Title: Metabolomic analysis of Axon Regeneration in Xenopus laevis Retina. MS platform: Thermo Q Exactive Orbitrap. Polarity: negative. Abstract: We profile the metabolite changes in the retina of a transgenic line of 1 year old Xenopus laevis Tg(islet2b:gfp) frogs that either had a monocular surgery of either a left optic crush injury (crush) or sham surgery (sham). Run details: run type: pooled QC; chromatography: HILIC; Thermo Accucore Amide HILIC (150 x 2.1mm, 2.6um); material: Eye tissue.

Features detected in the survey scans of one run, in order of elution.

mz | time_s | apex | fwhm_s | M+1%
159.8443 | 65 | 9.3e3 | 12 | -
160.0066 | 65 | 8.5e3 | 12 | -
318.7374 | 65 | 8.3e3 | 16 | -
291.7409 | 65 | 8.1e3 | 9 | -
129.9748 | 65 | 7.1e3 | 6 | -
133.9907 | 65 | 6.2e3 | 9 | -
208.9854 | 65 | 5.8e3 | 6 | -
180.8129 | 65 | 5.8e3 | 12 | -
264.0086 | 65 | 5.7e3 | 14 | -
342.1196 | 65 | 5.5e3 | 6 | -
167.8359 | 65 | 5.4e3 | 6 | -
270.7512 | 65 | 5.4e3 | 11 | -
116.9274 | 65 | 5.3e3 | 10 | -
267.9530 | 65 | 5.2e3 | 12 | -
201.0570 | 65 | 4.9e3 | 21 | -
316.9481 | 65 | 4.6e3 | 9 | -
169.8732 | 65 | 4.6e3 | 14 | -
170.8325 | 65 | 4.5e3 | 12 | -
196.9463 | 65 | 4.5e3 | 6 | -
165.0185 | 65 | 4.5e3 | 11 | -
210.9313 | 65 | 4.4e3 | 5 | -
249.9423 | 65 | 4.4e3 | 12 | -
104.9527 | 65 | 4.3e3 | 9 | -
171.8703 | 65 | 4.3e3 | 12 | -
195.8385 | 65 | 4.3e3 | 9 | -
169.8329 | 65 | 4.2e3 | 15 | -
308.9170 | 65 | 4.1e3 | 15 | -
172.9098 | 65 | 4.0e3 | 14 | -
232.9316 | 65 | 4.0e3 | 9 | -
221.9026 | 65 | 3.9e3 | 6 | -
213.9634 | 65 | 3.8e3 | 15 | -
264.9346 | 65 | 3.8e3 | 15 | -
168.8355 | 65 | 3.5e3 | 12 | -
136.9904 | 65 | 3.5e3 | 14 | -
334.0879 | 65 | 3.0e3 | 6 | -
170.9435 | 65 | 3.0e3 | 46 | -
322.7020 | 65 | 2.9e3 | 6 | -
254.7748 | 65 | 2.6e3 | 14 | -
197.7911 | 65 | 2.4e3 | 14 | -
162.0222 | 65 | 2.4e3 | 15 | -
112.9818 | 65 | 2.3e3 | 16 | -
492.0691 | 65 | 2.3e3 | 9 | -
183.9195 | 65 | 2.3e3 | 12 | -
172.8295 | 65 | 2.3e3 | 12 | -
335.7967 | 65 | 2.3e3 | 9 | -
137.9658 | 65 | 2.2e3 | 17 | -
156.9956 | 65 | 2.2e3 | 12 | -
195.7952 | 65 | 2.1e3 | 12 | -
353.2006 | 65 | 2.0e3 | 21 | -
332.9221 | 65 | 2.0e3 | 14 | -
327.2332 | 65 | 1.9e3 | 14 | -
199.8343 | 65 | 1.9e3 | 12 | -
272.7494 | 65 | 1.9e3 | 12 | -
274.9627 | 65 | 1.9e3 | 14 | -
333.7999 | 65 | 1.9e3 | 12 | -
437.2468 | 65 | 1.8e3 | 9 | -
321.2107 | 65 | 1.8e3 | 15 | -
244.0284 | 65 | 1.8e3 | 9 | -
260.9321 | 65 | 1.8e3 | 6 | -
121.0103 | 65 | 1.7e3 | 12 | -
222.7645 | 65 | 1.7e3 | 6 | -
197.8232 | 65 | 1.7e3 | 8 | -
134.8933 | 65 | 1.7e3 | 12 | -
79.9557 | 65 | 1.4e3 | 15 | -
789.5063 | 65 | 1.3e3 | 28 | -
203.9363 | 65 | 1.0e3 | 23 | -
195.8263 | 65 | 9.7e2 | 11 | -
251.0959 | 65 | 9.0e2 | 14 | -
268.7532 | 66 | 4.2e3 | 14 | -
144.9908 | 72 | 5.7e3 | 7 | -
258.0466 | 72 | 3.1e3 | 27 | -
87.7281 | 72 | 8.2e2 | 17 | -
93.0067 | 73 | 2.1e4 | 7 | -
336.8592 | 73 | 2.0e4 | 11 | -
128.9586 | 73 | 1.9e4 | 7 | -
68.9944 | 73 | 1.7e4 | 9 | -
235.9260 | 73 | 1.4e4 | 17 | -
258.9160 | 73 | 1.2e4 | 20 | -
182.8961 | 73 | 1.2e4 | 20 | -
326.8302 | 73 | 1.1e4 | 13 | -
137.0081 | 73 | 1.0e4 | 9 | -
264.9347 | 73 | 4.1e3 | 34 | -
181.8993 | 73 | 2.8e3 | 18 | -
178.9037 | 73 | 2.6e3 | 15 | -
112.9818 | 75 | 5.1e3 | 20 | -
171.8311 | 75 | 1.5e3 | 7 | -
213.9821 | 75 | 1.1e3 | 9 | -
146.9377 | 77 | 2.4e4 | 16 | -
257.7681 | 77 | 1.9e4 | 7 | -
142.8957 | 77 | 1.6e4 | 7 | -
125.8992 | 77 | 1.3e4 | 7 | -
125.8980 | 77 | 1.0e4 | 7 | -
229.7908 | 77 | 9.6e3 | 7 | -
188.9326 | 77 | 8.6e3 | 16 | -
267.7483 | 77 | 8.1e3 | 7 | -
236.7588 | 77 | 7.9e3 | 10 | -
177.8648 | 77 | 6.4e3 | 7 | -
127.8963 | 77 | 5.8e3 | 7 | -
259.7660 | 77 | 5.6e3 | 7 | -
158.8701 | 77 | 4.9e3 | 7 | -
167.8359 | 77 | 4.9e3 | 9 | -
146.9074 | 77 | 4.8e3 | 10 | -
169.8328 | 77 | 4.4e3 | 9 | -
145.9408 | 77 | 3.7e3 | 13 | -
144.8927 | 77 | 3.4e3 | 17 | -
108.9345 | 77 | 3.1e3 | 25 | -
326.9036 | 77 | 2.6e3 | 10 | -
179.8618 | 77 | 2.3e3 | 10 | -
148.9056 | 77 | 2.1e3 | 7 | -
352.0728 | 77 | 1.8e3 | 20 | -
127.9471 | 77 | 1.3e3 | 16 | -
305.9635 | 78 | 7.9e3 | 10 | -
161.8415 | 78 | 7.6e3 | 6 | -
307.9608 | 78 | 6.9e3 | 9 | -
210.8837 | 78 | 6.1e3 | 10 | -
315.7345 | 78 | 5.3e3 | 9 | -
313.7365 | 78 | 4.4e3 | 9 | -
165.9022 | 78 | 3.0e3 | 10 | -
156.8727 | 78 | 2.8e3 | 9 | -
308.9170 | 78 | 2.4e3 | 11 | -
201.8212 | 78 | 2.1e3 | 9 | -
309.9585 | 78 | 1.9e3 | 15 | -
100.9027 | 78 | 1.8e3 | 10 | -
199.8226 | 78 | 1.8e3 | 17 | -
161.8644 | 78 | 1.8e3 | 6 | -
156.8708 | 78 | 1.1e3 | 7 | -
180.9724 | 81 | 2.3e4 | 22 | -
178.8148 | 81 | 2.0e4 | 17 | -
209.8333 | 81 | 1.7e4 | 7 | -
126.8800 | 81 | 1.6e4 | 9 | -
176.8166 | 81 | 1.6e4 | 11 | -
183.8477 | 81 | 1.6e4 | 11 | -
187.0414 | 81 | 1.3e4 | 11 | -
185.8448 | 81 | 1.1e4 | 11 | -
132.8641 | 81 | 6.2e3 | 15 | -
248.8871 | 81 | 6.0e3 | 24 | -
180.8116 | 81 | 4.6e3 | 9 | -
186.0450 | 81 | 4.2e3 | 9 | -
168.8355 | 81 | 2.9e3 | 13 | -
271.1362 | 81 | 2.9e3 | 17 | -
308.7696 | 81 | 2.1e3 | 10 | -
240.8552 | 81 | 1.9e3 | 15 | -
193.8766 | 81 | 1.6e3 | 10 | -
325.1845 | 84 | 2.3e4 | 33 | -
265.1481 | 84 | 2.2e4 | 31 | 13
214.8795 | 84 | 1.9e4 | 8 | -
138.0046 | 84 | 1.7e4 | 17 | -
248.9605 | 84 | 1.6e4 | 19 | -
128.9585 | 84 | 1.5e4 | 15 | -
82.9529 | 84 | 1.4e4 | 13 | -
190.0036 | 84 | 1.2e4 | 17 | -
199.7991 | 84 | 1.1e4 | 7 | -
297.1532 | 84 | 9.9e3 | 32 | -
211.0179 | 84 | 9.7e3 | 15 | -
316.7392 | 84 | 8.2e3 | 13 | -
107.9927 | 84 | 7.5e3 | 11 | -
162.8347 | 84 | 7.2e3 | 15 | -
162.8419 | 84 | 6.6e3 | 11 | -
168.8747 | 84 | 6.2e3 | 11 | -
102.9556 | 84 | 6.0e3 | 11 | -
87.0022 | 84 | 5.2e3 | 19 | -
206.7889 | 84 | 5.0e3 | 15 | -
179.9021 | 84 | 4.8e3 | 34 | -
204.7911 | 84 | 4.8e3 | 15 | -
182.9963 | 84 | 4.6e3 | 17 | -
188.9858 | 84 | 3.6e3 | 15 | -
208.7861 | 84 | 3.5e3 | 13 | -
199.7971 | 84 | 3.5e3 | 21 | -
318.7373 | 84 | 3.0e3 | 13 | -
149.0098 | 84 | 3.0e3 | 15 | -
167.0046 | 84 | 2.9e3 | 34 | -
170.8716 | 84 | 2.8e3 | 15 | -
182.8099 | 84 | 2.7e3 | 25 | -
159.8593 | 84 | 2.6e3 | 31 | -
252.7777 | 84 | 2.5e3 | 13 | -
187.0178 | 84 | 2.3e3 | 13 | -
183.9195 | 84 | 2.3e3 | 13 | -
118.9297 | 84 | 2.2e3 | 25 | -
127.8689 | 84 | 2.0e3 | 17 | -
121.0103 | 84 | 1.9e3 | 13 | -
244.0285 | 84 | 1.8e3 | 20 | -
268.7532 | 84 | 1.4e3 | 15 | -
185.0271 | 84 | 9.1e2 | 24 | -
312.1723 | 88 | 2.9e3 | 33 | -
112.9521 | 88 | 2.4e3 | 11 | -
260.0990 | 88 | 1.8e3 | 9 | -
287.7468 | 90 | 2.0e4 | 10 | -
115.0026 | 90 | 2.0e4 | 7 | -
332.0910 | 90 | 1.8e4 | 10 | -
126.9040 | 90 | 1.5e4 | 15 | -
195.8044 | 90 | 1.5e4 | 15 | -
289.7438 | 90 | 1.4e4 | 13 | -
119.9460 | 90 | 1.4e4 | 7 | -
177.8441 | 90 | 1.4e4 | 13 | -
259.8164 | 90 | 1.3e4 | 13 | -
231.9315 | 90 | 1.3e4 | 22 | -
179.8413 | 90 | 1.2e4 | 10 | -
203.8440 | 90 | 1.1e4 | 13 | -
163.8462 | 90 | 9.9e3 | 7 | -
161.8491 | 90 | 8.3e3 | 13 | -
